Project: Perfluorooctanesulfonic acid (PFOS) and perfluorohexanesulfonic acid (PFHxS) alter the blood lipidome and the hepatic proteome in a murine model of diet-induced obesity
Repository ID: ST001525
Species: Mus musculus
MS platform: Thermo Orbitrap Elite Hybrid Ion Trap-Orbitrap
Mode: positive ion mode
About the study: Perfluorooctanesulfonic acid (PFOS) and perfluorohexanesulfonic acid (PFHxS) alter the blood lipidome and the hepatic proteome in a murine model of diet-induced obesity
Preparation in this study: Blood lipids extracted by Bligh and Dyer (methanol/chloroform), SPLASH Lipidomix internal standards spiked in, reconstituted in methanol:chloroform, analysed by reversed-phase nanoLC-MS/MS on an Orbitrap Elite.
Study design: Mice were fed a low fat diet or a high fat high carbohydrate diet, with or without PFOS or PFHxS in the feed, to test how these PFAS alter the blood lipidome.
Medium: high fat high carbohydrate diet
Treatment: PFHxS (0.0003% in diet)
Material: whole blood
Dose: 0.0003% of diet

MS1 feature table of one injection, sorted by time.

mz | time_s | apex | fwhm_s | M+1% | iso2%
750.319 | 1312 | 1.6e3 | 18 | - | -
733.292 | 1312 | 1.6e3 | 28 | 49 | -
755.274 | 1312 | 1.5e3 | 21 | - | -
668.406 | 1312 | 1.1e3 | 14 | - | -
402.216 | 1312 | 7.9e2 | 31 | - | -
389.132 | 1312 | 7.8e2 | 32 | - | -
593.158 | 1314 | 2.0e4 | 1785 | 44 | 31
579.106 | 1314 | 7.6e3 | 1831 | 48 | 34
414.270 | 1314 | 5.6e3 | 61 | - | -
578.338 | 1314 | 2.1e3 | 16 | - | -
459.172 | 1314 | 1.4e3 | 655 | - | -
561.311 | 1314 | 1.2e3 | 16 | - | -
391.225 | 1314 | 1.2e3 | 31 | 64 | -
583.293 | 1314 | 1.1e3 | 13 | - | -
469.329 | 1314 | 1.1e3 | 119 | - | -
447.346 | 1314 | 8.1e2 | 50 | - | -
578.126 | 1317 | 4.9e3 | 1294 | - | -
355.085 | 1317 | 4.3e3 | 24 | 18 | 14
381.022 | 1317 | 2.2e3 | 21 | - | -
688.342 | 1317 | 1.8e3 | 17 | - | -
454.970 | 1317 | 1.5e3 | 35 | - | -
405.210 | 1317 | 1.3e3 | 49 | - | -
590.945 | 1317 | 1.1e3 | 43 | - | -
798.469 | 1317 | 8.1e2 | 27 | - | -
604.354 | 1321 | 1.7e4 | 17 | 27 | 6
587.327 | 1321 | 1.4e4 | 17 | 25 | 5
521.257 | 1321 | 7.1e3 | 17 | 25 | -
499.275 | 1321 | 5.9e3 | 17 | 30 | -
565.283 | 1321 | 5.7e3 | 21 | - | -
543.301 | 1321 | 5.3e3 | 17 | - | -
455.249 | 1321 | 3.5e3 | 17 | - | -
477.230 | 1321 | 3.2e3 | 17 | 26 | -
431.092 | 1321 | 2.5e3 | 123 | - | -
669.309 | 1321 | 2.2e3 | 17 | - | -
465.143 | 1321 | 2.0e3 | 273 | 45 | -
726.920 | 1321 | 1.1e3 | 36 | - | -
485.113 | 1321 | 9.8e2 | 17 | - | -
442.301 | 1321 | 9.6e2 | 38 | - | -
516.301 | 1321 | 9.1e2 | 28 | - | -
485.043 | 1321 | 8.8e2 | 14 | - | -
433.205 | 1321 | 8.2e2 | 23 | - | -
653.124 | 1324 | 1.9e3 | 869 | 59 | -
417.210 | 1324 | 1.5e3 | 11 | - | -
597.133 | 1324 | 9.6e2 | 35 | - | -
363.022 | 1324 | 9.5e2 | 34 | - | -
395.062 | 1324 | 9.3e2 | 28 | - | -
483.076 | 1324 | 8.9e2 | 47 | - | -
409.114 | 1324 | 8.2e2 | 62 | - | -
608.210 | 1324 | 7.8e2 | 141 | - | -
613.340 | 1329 | 2.0e4 | 16 | 30 | -
481.262 | 1329 | 1.6e3 | 21 | - | -
419.316 | 1329 | 1.6e3 | 56 | - | -
459.280 | 1329 | 1.4e3 | 16 | - | -
437.236 | 1329 | 1.3e3 | 23 | - | -
415.273 | 1329 | 9.1e2 | 41 | - | -
361.032 | 1329 | 9.0e2 | 73 | - | -
374.102 | 1331 | 8.6e2 | 83 | - | -
842.496 | 1335 | 1.0e3 | 25 | - | -
413.740 | 1337 | 1.1e3 | 25 | 61 | -
432.742 | 1337 | 9.3e2 | 19 | - | -
424.229 | 1340 | 1.4e3 | 33 | - | -
594.852 | 1340 | 1.3e3 | 64 | - | -
430.265 | 1340 | 8.8e2 | 15 | - | -
434.882 | 1341 | 2.8e3 | 7 | 64 | -
413.238 | 1341 | 2.5e3 | 30 | 27 | -
452.870 | 1341 | 2.4e3 | 8 | - | -
454.867 | 1341 | 2.1e3 | 7 | - | -
685.844 | 1341 | 1.1e3 | 68 | - | -
411.145 | 1343 | 8.2e2 | 26 | - | -
421.751 | 1345 | 1.3e3 | 34 | 61 | -
379.711 | 1345 | 1.0e3 | 12 | - | -
355.220 | 1346 | 1.9e3 | 17 | 50 | -
772.363 | 1346 | 1.5e3 | 15 | 43 | -
622.364 | 1348 | 1.3e3 | 16 | 35 | -
789.390 | 1348 | 8.2e2 | 8 | - | -
360.176 | 1349 | 4.2e3 | 15 | 36 | -
357.698 | 1349 | 2.8e3 | 13 | 28 | -
588.331 | 1349 | 1.6e3 | 17 | - | -
391.194 | 1349 | 1.1e3 | 20 | - | -
543.301 | 1351 | 9.2e3 | 13 | 24 | 4
565.283 | 1351 | 6.6e3 | 17 | 32 | -
499.275 | 1351 | 5.4e3 | 13 | 32 | -
521.257 | 1351 | 4.4e3 | 17 | 23 | -
357.167 | 1351 | 3.3e3 | 11 | 33 | -
455.249 | 1351 | 2.2e3 | 13 | - | -
560.327 | 1351 | 2.0e3 | 16 | 29 | -
516.301 | 1351 | 9.8e2 | 48 | - | -
713.335 | 1351 | 8.9e2 | 13 | - | -
648.380 | 1354 | 1.4e4 | 15 | 32 | 5
631.353 | 1356 | 8.5e3 | 15 | - | -
453.343 | 1356 | 2.7e3 | 15 | - | -
635.385 | 1358 | 1.9e4 | 11 | 29 | 6
657.367 | 1358 | 1.1e4 | 11 | 35 | 9
503.306 | 1358 | 1.7e3 | 16 | - | -
452.278 | 1358 | 9.8e2 | 35 | - | -
435.251 | 1361 | 5.1e3 | 25 | 17 | -
454.756 | 1361 | 1.6e3 | 32 | - | -
869.495 | 1361 | 1.0e3 | 39 | - | -
886.522 | 1363 | 1.2e3 | 15 | 59 | -
446.744 | 1363 | 1.0e3 | 29 | - | -
443.765 | 1364 | 3.5e3 | 23 | 43 | -
454.225 | 1364 | 1.4e3 | 19 | - | -
492.052 | 1364 | 8.4e2 | 60 | - | -
469.106 | 1366 | 9.7e2 | 41 | - | -
435.753 | 1369 | 2.3e3 | 32 | 39 | -
446.242 | 1369 | 2.2e3 | 28 | - | -
464.150 | 1369 | 1.3e3 | 19 | - | -
457.234 | 1372 | 2.5e3 | 25 | 35 | -
575.392 | 1372 | 1.9e3 | 14 | - | -
497.251 | 1372 | 1.5e3 | 13 | - | -
371.197 | 1377 | 8.6e3 | 13 | 31 | -
632.357 | 1377 | 1.7e3 | 17 | - | -
455.249 | 1377 | 1.5e3 | 15 | - | -
666.391 | 1377 | 1.1e3 | 24 | - | -
719.406 | 1381 | 2.2e4 | 13 | 35 | 9
741.388 | 1381 | 1.9e4 | 13 | 33 | 8
360.207 | 1381 | 1.7e4 | 13 | 25 | -
368.720 | 1381 | 1.2e4 | 13 | 39 | -
587.327 | 1381 | 9.6e3 | 13 | 30 | -
382.189 | 1381 | 9.2e3 | 13 | 37 | -
609.309 | 1381 | 8.5e3 | 15 | 30 | -
543.301 | 1381 | 8.2e3 | 15 | 26 | -
565.283 | 1381 | 6.5e3 | 16 | 27 | -
379.711 | 1381 | 5.8e3 | 13 | 28 | -
499.275 | 1381 | 4.5e3 | 15 | 24 | -
379.180 | 1381 | 4.0e3 | 13 | 31 | -
377.233 | 1381 | 3.8e3 | 15 | 43 | -
521.257 | 1381 | 3.1e3 | 22 | 28 | -
604.354 | 1381 | 3.1e3 | 15 | - | -
560.328 | 1381 | 2.2e3 | 15 | - | -
433.158 | 1381 | 1.5e3 | 44 | - | -
474.792 | 1381 | 1.4e3 | 34 | - | -
693.390 | 1381 | 8.0e2 | 60 | - | -
514.270 | 1381 | 7.8e2 | 25 | - | -
647.158 | 1384 | 4.1e3 | 14 | 36 | -
625.176 | 1384 | 2.0e3 | 11 | - | -
457.264 | 1385 | 1.1e4 | 22 | 46 | -
676.383 | 1385 | 1.7e3 | 15 | - | -
516.747 | 1385 | 9.9e2 | 37 | - | -
532.820 | 1385 | 7.9e2 | 22 | - | -
696.437 | 1387 | 2.3e4 | 11 | 33 | 10
692.406 | 1387 | 9.7e3 | 15 | 32 | 11
679.411 | 1387 | 9.6e3 | 11 | 32 | 7
468.255 | 1387 | 7.0e3 | 19 | 38 | -
474.291 | 1387 | 2.9e3 | 26 | - | -
569.314 | 1387 | 2.8e3 | 11 | 28 | -
476.238 | 1387 | 2.2e3 | 19 | 52 | -
503.306 | 1387 | 2.2e3 | 11 | - | -
547.332 | 1387 | 2.2e3 | 16 | - | -
351.200 | 1387 | 1.6e3 | 11 | - | -
459.280 | 1387 | 1.6e3 | 15 | - | -
737.416 | 1387 | 1.5e3 | 40 | 41 | -
548.327 | 1387 | 1.4e3 | 11 | - | -
930.548 | 1387 | 1.3e3 | 17 | 47 | -
359.714 | 1387 | 9.6e2 | 14 | - | -
411.145 | 1387 | 8.9e2 | 7 | - | -
357.236 | 1387 | 8.8e2 | 8 | - | -
520.333 | 1387 | 7.8e2 | 42 | - | -
465.778 | 1388 | 7.5e3 | 22 | 50 | -
701.393 | 1388 | 7.4e3 | 11 | 34 | -
479.246 | 1388 | 6.9e3 | 22 | 45 | -
476.769 | 1388 | 3.6e3 | 26 | 55 | -
525.288 | 1388 | 2.7e3 | 16 | 23 | -
698.365 | 1388 | 2.1e3 | 11 | - | -
613.340 | 1388 | 2.0e3 | 11 | - | -
362.191 | 1388 | 1.5e3 | 11 | - | -
359.183 | 1388 | 1.1e3 | 8 | - | -
935.503 | 1388 | 1.1e3 | 16 | - | -
530.216 | 1388 | 9.9e2 | 34 | - | -
589.813 | 1388 | 8.0e2 | 8 | - | -
415.273 | 1388 | 8.0e2 | 71 | - | -
409.115 | 1388 | 7.9e2 | 39 | - | -
466.781 | 1392 | 1.6e3 | 19 | - | -
431.892 | 1392 | 1.1e3 | 31 | - | -
821.820 | 1395 | 8.5e2 | 132 | - | -
485.113 | 1396 | 1.1e4 | 13 | - | -
559.131 | 1396 | 8.6e3 | 20 | - | -
413.077 | 1396 | 5.0e3 | 30 | 31 | -
815.214 | 1396 | 2.9e3 | 11 | 66 | -
432.090 | 1396 | 1.9e3 | 39 | - | -
566.428 | 1396 | 1.7e3 | 9 | - | -
450.873 | 1396 | 1.4e3 | 33 | - | -
436.879 | 1396 | 8.5e2 | 52 | - | -
432.885 | 1401 | 6.8e3 | 21 | 13 | -
452.870 | 1401 | 2.7e3 | 21 | - | -
454.867 | 1401 | 2.3e3 | 21 | - | -
421.329 | 1401 | 8.1e2 | 28 | - | -
374.102 | 1401 | 7.9e2 | 24 | - | -
401.193 | 1404 | 4.5e3 | 16 | 36 | -
495.197 | 1404 | 2.0e3 | 34 | - | -
473.214 | 1404 | 1.6e3 | 25 | - | -
780.459 | 1409 | 2.6e4 | 16 | 35 | 9
479.278 | 1409 | 2.1e4 | 22 | 47 | -
382.220 | 1409 | 1.7e4 | 16 | 30 | -
390.733 | 1409 | 1.7e4 | 16 | 42 | -
393.211 | 1409 | 1.1e4 | 16 | 31 | -
404.202 | 1409 | 1.1e4 | 13 | 42 | -
763.432 | 1409 | 8.5e3 | 16 | 40 | -
498.782 | 1409 | 8.0e3 | 22 | 54 | -
401.724 | 1409 | 8.0e3 | 13 | 30 | -
785.414 | 1409 | 7.4e3 | 18 | 36 | -
587.327 | 1409 | 7.1e3 | 18 | 31 | -
631.353 | 1409 | 6.4e3 | 18 | 34 | -
399.246 | 1409 | 6.1e3 | 13 | 35 | -
543.301 | 1409 | 4.8e3 | 18 | 27 | -
604.354 | 1409 | 2.8e3 | 18 | 35 | -
560.328 | 1409 | 1.9e3 | 18 | - | -
781.443 | 1409 | 1.7e3 | 99 | 41 | -
538.760 | 1409 | 1.4e3 | 25 | 74 | -
649.383 | 1409 | 1.1e3 | 13 | - | -
487.791 | 1410 | 1.7e4 | 22 | 46 | -
501.260 | 1410 | 1.1e4 | 20 | 44 | -
490.269 | 1410 | 8.8e3 | 22 | 46 | -
496.304 | 1410 | 7.2e3 | 18 | 49 | -
498.251 | 1410 | 2.9e3 | 25 | 53 | -
455.171 | 1410 | 1.8e3 | 20 | - | -
552.229 | 1410 | 1.4e3 | 33 | 35 | -
519.256 | 1410 | 1.3e3 | 21 | 48 | -
974.573 | 1410 | 1.2e3 | 18 | 51 | -
547.273 | 1410 | 1.2e3 | 31 | - | -
415.254 | 1410 | 8.4e2 | 33 | - | -
633.142 | 1413 | 4.4e3 | 16 | 37 | -
611.161 | 1413 | 2.3e3 | 14 | - | -
536.283 | 1413 | 1.5e3 | 33 | 81 | -
381.727 | 1413 | 1.3e3 | 10 | - | -
381.196 | 1413 | 1.2e3 | 10 | - | -
720.409 | 1413 | 8.9e2 | 33 | - | -
740.464 | 1414 | 9.2e3 | 12 | 40 | 11
723.437 | 1414 | 3.7e3 | 12 | 37 | -
370.736 | 1414 | 3.0e3 | 12 | 37 | -
362.222 | 1414 | 2.9e3 | 16 | 27 | -
745.419 | 1414 | 2.6e3 | 12 | - | -
569.314 | 1414 | 2.6e3 | 16 | - | -
591.358 | 1414 | 1.9e3 | 12 | - | -
373.213 | 1414 | 1.9e3 | 14 | - | -
564.359 | 1414 | 1.3e3 | 26 | - | -
527.769 | 1414 | 1.1e3 | 46 | 56 | -
384.204 | 1415 | 2.3e3 | 12 | - | -
379.249 | 1415 | 1.3e3 | 15 | - | -
472.114 | 1419 | 1.5e3 | 14 | - | -
592.354 | 1421 | 1.1e3 | 15 | - | -
597.309 | 1421 | 7.8e2 | 15 | - | -
803.424 | 1424 | 1.1e3 | 87 | - | -
448.729 | 1424 | 1.0e3 | 15 | - | -
520.264 | 1428 | 4.7e3 | 21 | 67 | -
431.092 | 1428 | 1.7e3 | 60 | - | -
847.451 | 1428 | 1.5e3 | 33 | 47 | -
571.234 | 1428 | 7.8e2 | 33 | - | -
512.282 | 1431 | 1.2e4 | 21 | 50 | -
824.485 | 1431 | 9.8e3 | 16 | 32 | 10
518.317 | 1431 | 9.5e3 | 20 | 53 | -
807.458 | 1431 | 4.3e3 | 16 | 38 | -
452.870 | 1431 | 3.6e3 | 13 | - | -
558.296 | 1431 | 2.1e3 | 32 | 48 | -
541.771 | 1431 | 1.3e3 | 31 | - | -
456.864 | 1431 | 1.3e3 | 19 | - | -
1018.600 | 1431 | 8.5e2 | 16 | - | -
523.273 | 1434 | 1.9e4 | 23 | 42 | -
412.746 | 1434 | 1.8e4 | 16 | 42 | -
404.233 | 1434 | 1.7e4 | 16 | 38 | -
426.215 | 1434 | 1.5e4 | 12 | 40 | -
520.795 | 1434 | 1.4e4 | 25 | 47 | -
423.737 | 1434 | 1.2e4 | 12 | 38 | -
415.224 | 1434 | 1.1e4 | 12 | 41 | -
421.260 | 1434 | 8.4e3 | 12 | 37 | -
675.379 | 1434 | 6.0e3 | 16 | 22 | -
697.361 | 1434 | 5.0e3 | 16 | - | -
423.206 | 1434 | 4.7e3 | 12 | 41 | -
829.440 | 1434 | 3.5e3 | 16 | 34 | -
560.773 | 1434 | 2.8e3 | 43 | 45 | -
574.242 | 1434 | 2.5e3 | 45 | - | -
569.287 | 1434 | 1.6e3 | 46 | - | -
550.284 | 1434 | 1.1e3 | 30 | - | -
552.260 | 1434 | 9.5e2 | 25 | - | -
477.184 | 1437 | 1.7e3 | 42 | - | -
784.490 | 1440 | 4.5e3 | 12 | - | -
767.463 | 1440 | 1.7e3 | 12 | - | -
635.385 | 1440 | 1.6e3 | 12 | - | -
789.445 | 1440 | 1.3e3 | 12 | - | -
469.106 | 1440 | 8.8e2 | 55 | - | -
392.749 | 1441 | 5.3e3 | 13 | 30 | -
384.235 | 1441 | 3.3e3 | 13 | 36 | -
780.458 | 1441 | 2.8e3 | 16 | - | -
403.740 | 1441 | 2.7e3 | 12 | - | -
406.217 | 1441 | 2.4e3 | 19 | 33 | -
549.782 | 1441 | 1.9e3 | 43 | - | -
401.262 | 1441 | 1.8e3 | 12 | - | -
541.269 | 1441 | 1.7e3 | 47 | - | -
403.209 | 1441 | 1.4e3 | 12 | - | -
547.332 | 1441 | 1.3e3 | 16 | - | -
652.411 | 1441 | 1.1e3 | 13 | - | -
698.255 | 1441 | 8.4e2 | 151 | - | -
914.525 | 1446 | 1.4e3 | 66 | - | -
826.472 | 1446 | 1.1e3 | 84 | - | -
869.495 | 1447 | 2.8e3 | 73 | 44 | -
574.273 | 1447 | 1.3e3 | 41 | 69 | -
709.824 | 1447 | 7.7e2 | 40 | - | -
540.330 | 1449 | 2.2e4 | 22 | 45 | -
542.277 | 1449 | 8.1e3 | 22 | 53 | -
585.264 | 1449 | 2.0e3 | 25 | 48 | -
590.769 | 1449 | 1.3e3 | 16 | - | -
613.273 | 1449 | 1.1e3 | 23 | - | -
550.263 | 1449 | 1.0e3 | 15 | - | -
582.786 | 1452 | 4.1e3 | 25 | 37 | -
571.795 | 1452 | 3.9e3 | 29 | 48 | -
563.282 | 1452 | 3.4e3 | 29 | 59 | -
580.309 | 1452 | 3.3e3 | 25 | 55 | -
825.469 | 1452 | 2.1e3 | 90 | - | -
891.477 | 1452 | 1.5e3 | 55 | 48 | -
593.246 | 1452 | 1.0e3 | 48 | - | -
886.522 | 1452 | 1.0e3 | 69 | - | -
353.157 | 1452 | 8.6e2 | 82 | - | -
434.759 | 1457 | 2.2e4 | 16 | 46 | -
448.228 | 1457 | 1.8e4 | 16 | 36 | -
426.246 | 1457 | 1.6e4 | 16 | 50 | -
437.237 | 1457 | 1.3e4 | 16 | 32 | -
445.750 | 1457 | 1.2e4 | 16 | 44 | -
443.273 | 1457 | 8.6e3 | 16 | 43 | -
868.511 | 1457 | 4.3e3 | 12 | - | -
596.255 | 1457 | 3.4e3 | 23 | 55 | -
593.777 | 1457 | 2.1e3 | 21 | 52 | -
591.299 | 1457 | 2.1e3 | 30 | 45 | -
851.485 | 1457 | 2.0e3 | 19 | - | -
737.436 | 1457 | 1.3e3 | 16 | - | -
574.744 | 1457 | 1.3e3 | 39 | - | -
720.409 | 1457 | 1.1e3 | 37 | - | -
696.900 | 1457 | 8.0e2 | 32 | - | -
414.762 | 1461 | 3.6e3 | 16 | - | -
360.033 | 1461 | 3.0e3 | 21 | - | -
428.231 | 1461 | 1.9e3 | 16 | - | -
935.503 | 1461 | 1.7e3 | 55 | 40 | -
425.753 | 1461 | 1.6e3 | 16 | - | -
499.197 | 1461 | 1.6e3 | 21 | - | -
382.015 | 1461 | 1.6e3 | 27 | - | -
657.367 | 1461 | 1.2e3 | 72 | - | -
588.822 | 1461 | 1.2e3 | 33 | - | -
930.548 | 1461 | 9.9e2 | 77 | - | -
442.301 | 1461 | 8.4e2 | 198 | - | -
690.159 | 1461 | 7.7e2 | 39 | - | -
562.343 | 1466 | 2.5e4 | 22 | 57 | -
564.290 | 1466 | 1.0e4 | 22 | 53 | -
431.225 | 1466 | 3.5e3 | 16 | - | -
913.521 | 1466 | 3.3e3 | 52 | - | -
406.249 | 1466 | 3.2e3 | 18 | - | -
450.873 | 1466 | 1.6e3 | 21 | - | -
635.286 | 1466 | 1.4e3 | 21 | - | -
572.276 | 1466 | 1.2e3 | 26 | - | -
618.268 | 1470 | 3.3e3 | 31 | 51 | -
596.286 | 1470 | 2.1e3 | 32 | 74 | -
351.178 | 1470 | 8.0e2 | 43 | - | -
604.799 | 1473 | 4.9e3 | 32 | 63 | -
585.295 | 1473 | 4.6e3 | 25 | 64 | -
613.313 | 1473 | 2.4e3 | 38 | 61 | -
607.278 | 1473 | 1.8e3 | 26 | 49 | -
610.835 | 1473 | 1.3e3 | 35 | - | -
593.809 | 1475 | 4.8e3 | 35 | 56 | -
602.322 | 1475 | 4.2e3 | 32 | 58 | -
615.790 | 1475 | 2.4e3 | 20 | 64 | -
612.782 | 1475 | 1.5e3 | 39 | - | -
694.422 | 1475 | 9.3e2 | 43 | - | -
678.399 | 1475 | 8.2e2 | 42 | - | -
456.772 | 1479 | 1.3e4 | 14 | 39 | -
448.259 | 1479 | 8.5e3 | 14 | 47 | -
470.241 | 1479 | 7.1e3 | 14 | 34 | -
467.763 | 1479 | 6.9e3 | 14 | 34 | -
459.250 | 1479 | 4.4e3 | 14 | 54 | -
465.285 | 1479 | 4.3e3 | 14 | 63 | -
615.259 | 1479 | 1.2e3 | 41 | 64 | -
481.154 | 1479 | 1.0e3 | 105 | - | -
895.511 | 1479 | 9.9e2 | 37 | - | -
742.391 | 1479 | 8.0e2 | 20 | - | -
552.306 | 1479 | 7.7e2 | 14 | - | -
957.547 | 1481 | 2.6e3 | 52 | 57 | -
1001.573 | 1481 | 1.8e3 | 62 | 61 | -
979.529 | 1481 | 1.3e3 | 63 | 61 | -
1023.556 | 1484 | 1.0e3 | 71 | - | -
358.070 | 1484 | 8.6e2 | 19 | - | -
974.574 | 1484 | 8.4e2 | 79 | - | -
586.303 | 1486 | 1.1e4 | 19 | 61 | -
428.262 | 1486 | 3.1e3 | 10 | 55 | -
436.775 | 1486 | 3.1e3 | 12 | 44 | -
450.243 | 1486 | 2.0e3 | 8 | - | -
445.288 | 1486 | 1.7e3 | 5 | - | -
447.766 | 1486 | 1.7e3 | 8 | - | -
594.289 | 1486 | 1.7e3 | 20 | 76 | -
431.092 | 1486 | 1.4e3 | 17 | - | -
657.299 | 1486 | 1.4e3 | 44 | - | -
439.253 | 1486 | 1.1e3 | 8 | - | -
636.329 | 1486 | 9.0e2 | 27 | - | -
635.384 | 1486 | 7.7e2 | 10 | - | -
721.352 | 1487 | 1.2e3 | 12 | - | -
432.885 | 1489 | 8.9e3 | 23 | - | -
428.891 | 1489 | 5.0e3 | 19 | - | -
452.870 | 1489 | 3.6e3 | 23 | - | -
434.882 | 1489 | 3.6e3 | 19 | - | -
618.299 | 1489 | 2.5e3 | 30 | - | -
454.867 | 1489 | 2.5e3 | 19 | - | -
629.290 | 1489 | 1.8e3 | 56 | - | -
1018.600 | 1489 | 7.8e2 | 59 | - | -
626.812 | 1491 | 5.2e3 | 38 | 65 | -
